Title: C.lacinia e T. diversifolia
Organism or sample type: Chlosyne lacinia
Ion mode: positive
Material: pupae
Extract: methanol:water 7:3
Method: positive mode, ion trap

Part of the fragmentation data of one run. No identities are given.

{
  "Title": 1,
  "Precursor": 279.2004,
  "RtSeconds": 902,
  "peaks": [[147.1793,24],[149.1371,827],[167.0845,57],[201.1148,183],[205.1165,440],[215.0856,44],[219.1195,999],[223.1756,66],[243.3046,62]]
}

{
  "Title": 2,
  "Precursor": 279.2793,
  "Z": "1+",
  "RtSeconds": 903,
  "peaks": [[149.1584,999],[167.2074,62],[189.9941,70],[197.0232,44],[201.1007,138],[205.0890,304],[209.0656,54],[219.1223,609],[222.9820,25],[233.2109,21]]
}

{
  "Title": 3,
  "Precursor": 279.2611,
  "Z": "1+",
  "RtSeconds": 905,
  "peaks": [[149.1366,688],[201.1487,192],[205.1312,254],[219.1301,999],[219.9294,24],[223.2415,38],[233.1805,34],[261.1650,71]]
}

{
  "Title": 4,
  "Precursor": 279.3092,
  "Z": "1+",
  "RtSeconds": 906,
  "peaks": [[149.1590,725],[191.1398,51],[201.0886,164],[205.1657,370],[219.1478,999],[220.2105,31],[261.2344,31]]
}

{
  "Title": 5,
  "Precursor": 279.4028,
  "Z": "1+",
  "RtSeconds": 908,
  "peaks": [[149.1134,863],[167.1535,29],[201.0782,169],[205.0385,190],[205.2387,55],[215.1168,62],[216.1483,30],[219.1221,999],[243.2733,47]]
}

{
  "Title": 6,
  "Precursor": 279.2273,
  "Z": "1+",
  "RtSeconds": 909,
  "peaks": [[149.1116,898],[167.0821,45],[173.1795,36],[201.1272,88],[205.1467,521],[219.1503,999],[223.1481,22],[232.9919,28],[243.1480,21],[261.2245,28]]
}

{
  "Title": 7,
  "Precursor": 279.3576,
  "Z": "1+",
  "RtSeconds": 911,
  "peaks": [[149.1288,938],[167.1482,34],[171.1484,30],[201.1207,405],[205.1329,416],[215.2107,75],[219.1233,999],[242.1791,30],[243.1479,22],[261.1171,28]]
}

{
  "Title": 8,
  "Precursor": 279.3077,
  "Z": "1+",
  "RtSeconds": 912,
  "peaks": [[149.1173,715],[161.1796,25],[167.1272,22],[191.2416,20],[201.1492,173],[205.1072,187],[219.1330,999],[243.2318,60],[264.0858,40]]
}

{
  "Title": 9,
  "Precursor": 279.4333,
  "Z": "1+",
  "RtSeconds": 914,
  "peaks": [[149.1382,728],[175.1481,28],[201.1805,148],[205.1693,291],[219.1302,999],[244.9607,20],[260.0544,29],[261.2375,45]]
}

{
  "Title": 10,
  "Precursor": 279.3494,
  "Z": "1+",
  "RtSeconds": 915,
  "peaks": [[149.1264,999],[162.9607,77],[191.1170,45],[201.1502,179],[204.8672,87],[205.1721,111],[219.1174,955],[233.1797,25],[243.1796,35]]
}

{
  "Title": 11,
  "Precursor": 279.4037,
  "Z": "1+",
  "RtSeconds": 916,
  "peaks": [[149.1139,616],[187.2070,26],[191.1065,40],[192.2419,30],[201.0883,178],[205.1413,238],[219.1272,999],[261.1434,46]]
}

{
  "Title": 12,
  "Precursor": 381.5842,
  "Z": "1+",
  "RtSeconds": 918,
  "peaks": [[181.1873,288],[187.2349,321],[197.1557,263],[199.2006,205],[215.1975,584],[225.1693,470],[233.2166,249],[243.1488,999],[261.1993,763],[275.2047,332]]
}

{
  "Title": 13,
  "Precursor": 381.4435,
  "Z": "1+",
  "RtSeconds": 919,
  "peaks": [[181.2139,288],[187.1957,247],[197.1670,618],[201.1988,300],[215.1534,811],[225.1554,458],[243.2065,721],[261.1934,999],[275.1972,307],[293.2061,254]]
}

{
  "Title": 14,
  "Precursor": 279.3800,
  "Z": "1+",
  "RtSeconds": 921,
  "peaks": [[149.1457,999],[154.1485,63],[201.1116,161],[205.0912,253],[219.1392,803],[223.2406,44],[243.1531,37],[260.2107,35],[261.1959,77]]
}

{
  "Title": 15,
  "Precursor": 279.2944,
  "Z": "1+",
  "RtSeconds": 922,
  "peaks": [[149.1285,683],[201.1041,159],[205.1507,177],[215.2424,20],[219.1553,999],[238.0231,34],[261.2000,21]]
}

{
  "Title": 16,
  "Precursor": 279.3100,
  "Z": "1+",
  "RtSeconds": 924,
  "peaks": [[149.1455,748],[201.1328,150],[205.0909,302],[215.1828,21],[219.1244,999],[223.0847,25],[233.1628,50],[237.2107,36],[261.0908,102],[261.3081,26]]
}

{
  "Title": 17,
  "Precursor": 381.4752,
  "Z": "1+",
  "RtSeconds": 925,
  "peaks": [[181.2137,346],[197.1836,395],[199.2081,303],[201.1675,209],[215.1973,698],[225.1472,307],[233.1860,201],[243.1568,999],[261.1817,621],[275.2241,331]]
}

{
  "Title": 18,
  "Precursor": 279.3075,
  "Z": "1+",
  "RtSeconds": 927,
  "peaks": [[135.1794,24],[149.1162,583],[172.1795,26],[175.1796,34],[201.0608,169],[205.1450,238],[219.1150,999],[220.1407,63],[233.2427,34],[260.1481,27]]
}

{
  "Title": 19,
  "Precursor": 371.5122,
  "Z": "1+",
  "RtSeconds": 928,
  "peaks": [[129.1588,999],[143.1484,25],[147.1826,624],[220.1800,43],[240.7870,26],[241.2525,223],[259.2793,366],[353.7431,34],[354.3980,56],[355.1461,102]]
}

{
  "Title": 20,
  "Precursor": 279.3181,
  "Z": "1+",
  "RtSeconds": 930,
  "peaks": [[149.1479,808],[179.1872,32],[191.1161,67],[201.0909,72],[205.1521,242],[219.1414,999],[233.1797,25],[235.2732,36],[243.2062,55],[261.1828,43]]
}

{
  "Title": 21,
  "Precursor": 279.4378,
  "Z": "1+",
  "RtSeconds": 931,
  "peaks": [[149.1131,963],[167.1290,46],[188.1799,37],[201.1352,215],[205.1467,355],[219.1459,999],[237.1804,38]]
}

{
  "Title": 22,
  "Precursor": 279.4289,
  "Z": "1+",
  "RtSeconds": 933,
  "peaks": [[149.1156,754],[201.0993,231],[205.1154,353],[219.1107,999],[223.1854,61],[235.1481,30],[264.0544,26]]
}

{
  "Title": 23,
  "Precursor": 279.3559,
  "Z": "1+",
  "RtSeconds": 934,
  "peaks": [[149.1385,999],[167.0900,54],[191.2107,70],[201.1979,238],[205.1900,283],[215.2418,42],[219.1127,999],[237.9606,31],[273.2730,21]]
}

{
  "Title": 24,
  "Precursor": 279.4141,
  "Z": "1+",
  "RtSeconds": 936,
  "peaks": [[149.1441,663],[197.2106,34],[201.0997,59],[205.1588,278],[219.1171,999],[243.1634,67],[257.9047,74],[261.1481,61],[264.2112,53],[270.1795,39]]
}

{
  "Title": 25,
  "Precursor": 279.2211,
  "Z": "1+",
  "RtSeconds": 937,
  "peaks": [[149.1204,999],[197.1481,27],[201.1628,278],[204.9052,108],[205.1525,250],[219.1332,880],[220.2107,29],[222.1481,24],[250.1482,41],[261.2493,95]]
}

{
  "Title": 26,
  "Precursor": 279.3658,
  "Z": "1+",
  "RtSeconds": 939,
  "peaks": [[149.1367,535],[173.2173,21],[201.1385,140],[205.1345,235],[215.2109,30],[219.1213,999],[223.1998,34]]
}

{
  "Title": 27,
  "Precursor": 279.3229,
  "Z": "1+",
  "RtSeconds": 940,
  "peaks": [[149.0872,796],[190.9609,25],[201.1374,107],[205.1608,377],[219.0954,999],[243.2391,43],[261.2422,22]]
}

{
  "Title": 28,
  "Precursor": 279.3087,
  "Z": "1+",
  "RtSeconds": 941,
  "peaks": [[149.1151,744],[191.1481,29],[201.1388,76],[205.0836,254],[219.1131,999],[261.1497,28]]
}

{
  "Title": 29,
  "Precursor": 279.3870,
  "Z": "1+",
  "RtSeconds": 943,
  "peaks": [[149.1127,786],[150.1481,24],[167.0857,32],[197.1481,20],[201.1305,186],[205.1179,328],[219.1430,999],[220.1169,51],[261.1179,87]]
}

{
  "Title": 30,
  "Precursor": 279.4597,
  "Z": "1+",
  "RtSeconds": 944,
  "peaks": [[149.1335,789],[167.1793,45],[191.2104,33],[201.1690,180],[205.0511,243],[219.1454,999],[219.9606,70],[223.2392,49],[237.1485,32],[261.3239,32]]
}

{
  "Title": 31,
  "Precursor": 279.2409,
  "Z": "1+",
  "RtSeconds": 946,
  "peaks": [[149.1302,602],[201.0999,217],[205.1617,249],[219.1283,999],[223.2123,40],[224.2423,56],[233.2188,29]]
}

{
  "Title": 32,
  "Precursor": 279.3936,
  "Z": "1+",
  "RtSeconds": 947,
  "peaks": [[149.0963,799],[167.1795,31],[191.1480,32],[201.1170,120],[205.1707,435],[219.1257,999],[243.1916,61],[249.1482,62],[261.1219,67]]
}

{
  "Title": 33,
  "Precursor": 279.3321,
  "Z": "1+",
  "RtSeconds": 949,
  "peaks": [[149.1017,729],[187.1168,24],[201.1140,127],[205.1508,455],[219.1541,999],[237.2422,67],[257.1802,34]]
}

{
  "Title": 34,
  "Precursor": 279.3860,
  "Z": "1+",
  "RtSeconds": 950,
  "peaks": [[149.1098,619],[159.1795,42],[173.1344,27],[201.1538,123],[205.1689,245],[215.1479,21],[219.1599,999],[223.0234,24]]
}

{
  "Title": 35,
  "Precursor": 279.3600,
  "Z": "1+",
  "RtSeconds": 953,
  "peaks": [[149.1017,999],[191.2211,28],[201.2249,97],[205.1575,388],[219.1251,925],[261.2312,27]]
}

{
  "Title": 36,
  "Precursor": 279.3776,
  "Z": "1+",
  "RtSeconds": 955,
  "peaks": [[149.1066,851],[191.1790,44],[201.1545,213],[205.1575,229],[219.1456,999],[243.1171,40]]
}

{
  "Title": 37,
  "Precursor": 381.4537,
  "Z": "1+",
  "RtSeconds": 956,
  "peaks": [[171.1844,223],[173.2078,211],[181.1843,214],[197.1722,355],[201.1574,311],[215.1385,813],[225.1868,312],[243.1999,999],[261.1893,846],[275.2490,308]]
}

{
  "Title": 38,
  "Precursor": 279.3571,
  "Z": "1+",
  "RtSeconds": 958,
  "peaks": [[149.1180,725],[169.2108,33],[191.1794,21],[201.1393,296],[205.0595,166],[219.1287,999],[261.1878,74]]
}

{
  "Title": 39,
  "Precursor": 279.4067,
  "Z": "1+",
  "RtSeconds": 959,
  "peaks": [[149.1176,482],[167.8351,32],[171.2121,45],[201.0751,39],[205.1060,169],[219.1495,999],[222.9642,22],[225.0950,29]]
}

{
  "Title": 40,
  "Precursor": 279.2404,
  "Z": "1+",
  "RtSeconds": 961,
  "peaks": [[149.1592,999],[167.1145,32],[191.1169,33],[201.1022,96],[205.1727,447],[219.1154,923],[223.2559,68],[243.1265,34],[249.0544,55]]
}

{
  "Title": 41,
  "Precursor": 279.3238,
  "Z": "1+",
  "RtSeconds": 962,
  "peaks": [[147.1794,30],[149.1408,831],[195.1480,23],[201.1329,175],[205.0829,398],[219.1422,999],[233.1171,39],[242.1794,42],[263.2731,45]]
}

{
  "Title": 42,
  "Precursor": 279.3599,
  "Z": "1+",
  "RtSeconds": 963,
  "peaks": [[149.1092,476],[168.0232,53],[201.1628,161],[205.1058,332],[219.1233,999],[223.2035,23],[225.0857,43],[233.1483,28],[261.1296,39]]
}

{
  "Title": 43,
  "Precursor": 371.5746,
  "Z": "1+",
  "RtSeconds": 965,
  "peaks": [[129.1642,999],[147.1823,504],[241.2266,151],[259.2473,160],[309.2110,63],[311.2460,241],[312.3358,39],[343.8374,27],[353.3151,52],[355.1285,98]]
}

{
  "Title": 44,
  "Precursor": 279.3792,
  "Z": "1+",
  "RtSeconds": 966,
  "peaks": [[149.1306,999],[191.0981,25],[201.1129,235],[205.1253,478],[214.9921,24],[215.2157,41],[219.1386,990],[223.2145,30],[247.1482,36],[261.2237,76]]
}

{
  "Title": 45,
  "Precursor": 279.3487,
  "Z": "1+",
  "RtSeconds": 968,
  "peaks": [[149.1502,564],[177.0857,24],[201.1421,232],[205.1375,195],[219.1350,999],[233.2421,28],[237.9904,30],[253.1484,33]]
}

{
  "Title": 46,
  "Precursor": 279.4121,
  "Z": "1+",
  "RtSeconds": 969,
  "peaks": [[149.1270,743],[205.1297,398],[219.1084,999],[221.1164,23],[223.1833,50]]
}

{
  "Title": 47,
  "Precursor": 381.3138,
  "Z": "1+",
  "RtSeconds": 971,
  "peaks": [[181.0818,275],[187.1685,290],[197.1461,487],[201.1947,298],[215.1908,801],[225.1467,256],[233.1773,282],[243.1507,999],[261.1727,700],[275.2158,519]]
}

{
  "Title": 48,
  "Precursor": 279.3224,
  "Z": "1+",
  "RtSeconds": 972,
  "peaks": [[149.0991,770],[201.1294,251],[205.1777,279],[219.1064,999],[256.1483,32],[257.2420,73]]
}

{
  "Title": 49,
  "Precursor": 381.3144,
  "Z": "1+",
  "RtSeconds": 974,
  "peaks": [[169.1638,197],[187.1829,255],[197.1741,340],[199.1204,190],[201.1440,279],[215.1965,741],[225.1684,250],[243.1664,945],[261.2026,999],[275.1714,414]]
}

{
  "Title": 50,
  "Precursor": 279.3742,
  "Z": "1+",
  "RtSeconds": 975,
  "peaks": [[149.1288,917],[201.0737,352],[205.1375,520],[217.1166,36],[219.1227,999],[223.0851,53],[243.1170,71]]
}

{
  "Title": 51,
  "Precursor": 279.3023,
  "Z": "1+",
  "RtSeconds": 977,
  "peaks": [[149.1373,999],[159.2087,46],[187.1481,48],[197.2419,46],[201.1071,45],[205.1479,903],[219.1372,954],[223.0942,81],[233.1814,91],[243.1174,58]]
}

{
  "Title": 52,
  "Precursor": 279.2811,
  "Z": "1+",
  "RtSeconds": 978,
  "peaks": [[149.0858,749],[172.2107,45],[201.1216,91],[205.1193,221],[219.1075,999],[223.1368,32],[243.1555,20],[261.1780,23]]
}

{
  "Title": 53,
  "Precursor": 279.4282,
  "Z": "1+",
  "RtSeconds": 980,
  "peaks": [[149.1611,768],[156.9295,27],[169.1483,23],[201.1017,216],[205.1571,370],[219.1399,999],[220.8667,24],[223.2611,28],[261.1482,31]]
}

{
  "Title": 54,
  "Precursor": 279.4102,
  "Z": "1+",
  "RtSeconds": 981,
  "peaks": [[149.1267,344],[201.0756,163],[205.1814,238],[217.2733,33],[219.1373,999],[243.2700,28]]
}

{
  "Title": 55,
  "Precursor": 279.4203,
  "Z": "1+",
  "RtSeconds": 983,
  "peaks": [[121.0852,23],[149.1591,644],[191.1753,52],[201.0870,300],[205.1584,332],[219.1244,999],[237.0544,25],[242.1169,48],[255.8356,38],[261.1006,70]]
}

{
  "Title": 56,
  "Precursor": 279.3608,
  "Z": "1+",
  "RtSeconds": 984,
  "peaks": [[149.1163,415],[201.0805,38],[205.1479,232],[215.1482,31],[219.1366,999],[223.1483,23],[243.2107,23]]
}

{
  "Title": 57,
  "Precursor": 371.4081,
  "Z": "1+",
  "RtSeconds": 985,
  "peaks": [[129.1671,999],[147.1744,666],[241.2967,254],[259.2505,478],[329.7731,21],[353.2728,41],[355.1387,113]]
}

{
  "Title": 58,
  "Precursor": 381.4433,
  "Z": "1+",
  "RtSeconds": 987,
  "peaks": [[181.1359,204],[197.1832,322],[215.1838,841],[225.1463,329],[243.1889,848],[247.2027,204],[261.1717,999],[275.1515,246],[279.1503,228],[293.2491,205]]
}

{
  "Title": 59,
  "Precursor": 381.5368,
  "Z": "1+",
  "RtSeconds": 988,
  "peaks": [[181.2245,347],[187.1855,319],[197.1476,367],[215.1631,527],[225.1656,397],[243.1843,999],[261.1922,769],[275.1814,284],[279.1701,229],[363.3817,290]]
}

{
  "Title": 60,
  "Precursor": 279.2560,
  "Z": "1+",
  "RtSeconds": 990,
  "peaks": [[149.1039,908],[167.1169,67],[191.0544,27],[196.2105,28],[201.1088,117],[205.1160,473],[219.1374,999],[223.1794,33],[237.8047,34]]
}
